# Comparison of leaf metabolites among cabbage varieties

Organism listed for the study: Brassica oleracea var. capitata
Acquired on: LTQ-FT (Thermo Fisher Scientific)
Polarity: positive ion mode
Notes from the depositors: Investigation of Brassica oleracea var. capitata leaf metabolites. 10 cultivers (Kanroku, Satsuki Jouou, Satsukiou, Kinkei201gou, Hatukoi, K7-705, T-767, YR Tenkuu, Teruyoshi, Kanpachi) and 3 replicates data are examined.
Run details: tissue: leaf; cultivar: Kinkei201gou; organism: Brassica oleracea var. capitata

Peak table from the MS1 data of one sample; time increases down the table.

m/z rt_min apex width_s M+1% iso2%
311.995 46.16 8.8e3 17 - -
382.029 46.19 3.1e4 17 - -
266.232 46.19 2.2e4 11 - -
888.533 46.19 1.8e4 32 - -
345.282 46.19 1.5e4 43 - -
377.048 46.19 1.0e4 69 - -
658.416 46.22 1.5e4 15 - -
249.206 46.22 1.4e4 21 - -
640.286 46.22 1.2e4 17 - -
540.622 46.22 8.4e3 26 - -
811.402 46.25 2.2e4 21 - -
610.296 46.25 1.6e4 17 - -
1125.613 46.25 8.9e3 9 - -
609.238 46.29 1.2e4 93 - -
683.465 46.29 1.1e4 40 - -
235.185 46.29 1.0e4 28 - -
834.409 46.29 9.8e3 21 - -
327.271 46.32 2.5e4 74 - -
574.491 46.32 1.9e4 63 - -
1220.785 46.32 1.2e4 23 - -
1147.758 46.32 1.0e4 42 - -
693.420 46.32 8.9e3 34 - -
664.418 46.35 1.2e4 69 - -
1318.757 46.35 1.2e4 42 - -
685.466 46.35 1.1e4 17 - -
712.489 46.35 1.0e4 9 - -
657.265 46.35 9.4e3 34 - -
707.450 46.41 1.4e4 27 - -
827.564 46.44 1.1e4 38 - -
745.503 46.44 7.9e3 23 - -
308.000 46.48 2.7e4 9 - -
833.542 46.48 7.7e3 21 - -
266.232 46.51 2.1e4 17 - -
345.282 46.51 1.7e4 42 - -
733.466 46.51 1.3e4 64 - -
1294.758 46.51 1.3e4 21 - -
708.485 46.51 9.7e3 82 - -
223.520 46.51 7.8e3 19 - -
609.269 46.54 2.6e4 46 - -
338.342 46.54 1.9e4 34 - -
482.324 46.54 1.8e4 9 - -
1083.688 46.57 1.8e4 36 - -
711.463 46.57 9.7e3 67 - -
327.271 46.60 2.8e4 25 - -
1021.769 46.60 1.1e4 15 - -
1123.717 46.63 3.2e4 27 - -
555.175 46.63 2.1e4 124 - -
376.021 46.63 1.6e4 17 - -
1101.632 46.63 1.3e4 39 - -
381.028 46.63 8.0e3 19 - -
382.029 46.67 3.2e4 44 - -
266.232 46.67 2.5e4 10 - -
253.086 46.67 1.5e4 30 - -
709.455 46.67 1.1e4 19 - -
223.521 46.67 1.0e4 13 - -
611.169 46.67 7.7e3 9 - -
308.000 46.70 2.9e4 25 - -
647.392 46.70 1.3e4 21 - -
573.488 46.73 2.8e4 367 - -
249.206 46.73 1.4e4 60 - -
377.048 46.76 1.1e4 27 - -
610.307 46.76 9.2e3 52 - -
711.513 46.76 7.9e3 23 - -
311.995 46.79 9.2e3 35 - -
469.354 46.82 3.0e4 171 - -
359.743 46.82 1.2e4 15 - -
954.615 46.82 1.0e4 25 - -
726.334 46.82 9.8e3 21 - -
269.810 46.82 9.5e3 10 - -
223.515 46.82 7.9e3 31 - -
266.233 46.86 2.3e4 19 - -
1123.533 46.86 1.4e4 23 - -
784.586 46.86 1.2e4 39 - -
253.086 46.86 9.7e3 8 - -
1293.756 46.86 9.7e3 38 - -
810.455 46.86 9.1e3 80 - -
376.022 46.89 1.8e4 22 - -
1140.585 46.89 1.1e4 25 - -
381.035 46.92 4.0e4 18 - -
740.523 46.92 3.7e4 100 46 -
309.997 46.96 2.4e4 72 - -
284.294 46.96 8.7e3 18 - -
1125.600 46.99 8.8e3 12 - -
740.485 46.99 8.7e3 39 - -
1120.655 46.99 8.0e3 56 - -
728.523 47.02 2.6e4 211 - -
1101.615 47.05 1.4e4 128 - -
223.520 47.05 9.7e3 31 - -
641.382 47.05 9.2e3 18 - -
818.915 47.09 1.2e4 60 - -
742.539 47.09 9.9e3 58 - -
1136.826 47.09 8.0e3 14 - -
741.507 47.09 8.0e3 12 - -
308.000 47.12 2.9e4 18 - -
327.271 47.12 2.8e4 29 - -
266.232 47.12 2.2e4 16 - -
729.447 47.12 1.0e4 21 - -
237.187 47.12 1.0e4 18 - -
647.392 47.15 1.3e4 16 - -
1164.145 47.15 9.1e3 21 - -
1140.586 47.15 7.7e3 10 - -
309.997 47.22 2.2e4 16 - -
1495.776 47.22 2.0e4 133 - -
551.853 47.22 2.0e4 45 - -
724.508 47.22 1.1e4 18 - -
1102.618 47.22 1.1e4 60 - -
738.506 47.22 1.1e4 19 - -
380.037 47.25 2.3e4 16 - -
709.455 47.25 1.2e4 17 - -
687.486 47.25 1.2e4 76 - -
833.470 47.25 1.2e4 33 - -
425.266 47.28 1.5e4 27 - -
311.994 47.28 9.7e3 10 - -
539.622 47.31 1.6e4 25 - -
345.282 47.31 1.4e4 23 - -
825.547 47.31 1.3e4 118 - -
540.593 47.31 1.0e4 56 - -
833.501 47.35 8.2e3 45 - -
308.000 47.38 3.3e4 14 - -
1101.633 47.38 1.7e4 64 - -
519.138 47.38 1.1e4 56 - -
726.467 47.38 9.6e3 29 - -
309.997 47.41 2.2e4 12 - -
266.232 47.41 2.2e4 12 - -
826.560 47.41 1.4e4 21 65 -
702.476 47.41 9.5e3 35 - -
703.510 47.44 2.6e4 93 - -
1134.747 47.44 1.6e4 51 - -
784.585 47.44 1.3e4 18 - -
1293.751 47.44 1.3e4 10 69 -
669.448 47.44 1.2e4 18 - -
1119.768 47.44 1.1e4 43 - -
405.196 47.44 8.6e3 14 - -
377.046 47.51 1.4e4 62 - -
266.232 47.54 2.1e4 14 - -
378.049 47.54 8.8e3 23 - -
685.508 47.54 7.6e3 57 - -
308.000 47.58 3.8e4 37 - -
309.997 47.58 2.4e4 16 - -
378.018 47.58 1.8e4 19 - -
612.207 47.58 8.9e3 23 - -
382.029 47.61 3.4e4 12 - -
1104.706 47.61 1.4e4 74 - -
545.943 47.61 1.3e4 19 - -
269.814 47.61 1.2e4 31 - -
352.259 47.61 8.6e3 14 - -
810.957 47.64 7.9e3 17 - -
696.468 47.67 1.3e4 31 - -
672.468 47.67 8.2e3 16 - -
554.176 47.70 5.5e4 334 - -
345.282 47.70 1.5e4 21 - -
1065.639 47.70 1.0e4 25 - -
524.371 47.74 2.1e4 19 - -
617.420 47.74 1.4e4 39 - -
551.853 47.74 1.4e4 41 - -
760.594 47.74 1.2e4 16 - -
724.509 47.74 1.2e4 39 - -
599.503 47.74 1.2e4 113 - -
688.492 47.74 1.1e4 18 - -
711.465 47.74 9.9e3 29 - -
1123.794 47.77 8.8e3 27 - -
707.449 47.77 7.9e3 19 - -
382.029 47.80 3.2e4 19 - -
327.271 47.80 2.8e4 25 - -
663.410 47.80 2.7e4 21 - -
1139.578 47.80 1.2e4 70 - -
707.493 47.80 1.1e4 180 - -
645.400 47.80 1.0e4 18 - -
376.051 47.80 9.4e3 111 - -
382.037 47.80 8.5e3 23 - -
698.448 47.83 4.6e4 18 35 -
1118.764 47.83 1.2e4 23 - -
855.502 47.83 1.1e4 64 - -
272.258 47.83 8.3e3 21 - -
1127.692 47.83 8.2e3 12 - -
376.021 47.87 2.0e4 19 - -
598.491 47.87 1.3e4 51 - -
1125.614 47.87 1.3e4 84 - -
998.769 47.87 1.3e4 52 - -
1124.721 47.90 3.3e4 64 - -
1139.566 47.90 1.1e4 10 - -
1102.637 47.90 9.1e3 23 - -
1294.761 47.90 9.0e3 12 - -
353.268 47.93 3.6e4 8 - -
480.157 47.93 1.0e4 14 - -
235.165 47.93 9.6e3 95 - -
1425.033 47.93 8.8e3 12 - -
810.454 47.93 8.4e3 39 - -
727.490 47.93 7.8e3 27 - -
715.510 47.96 2.6e4 60 - -
309.997 47.96 2.5e4 39 - -
630.191 47.96 9.8e3 17 - -
1118.794 47.96 8.5e3 29 - -
307.995 47.96 7.8e3 14 - -
495.114 48.00 3.3e4 167 - -
493.117 48.00 3.0e4 172 - -
647.543 48.00 1.5e4 12 - -
1021.767 48.00 1.2e4 51 76 -
710.451 48.00 1.2e4 27 - -
1139.734 48.00 7.8e3 19 - -
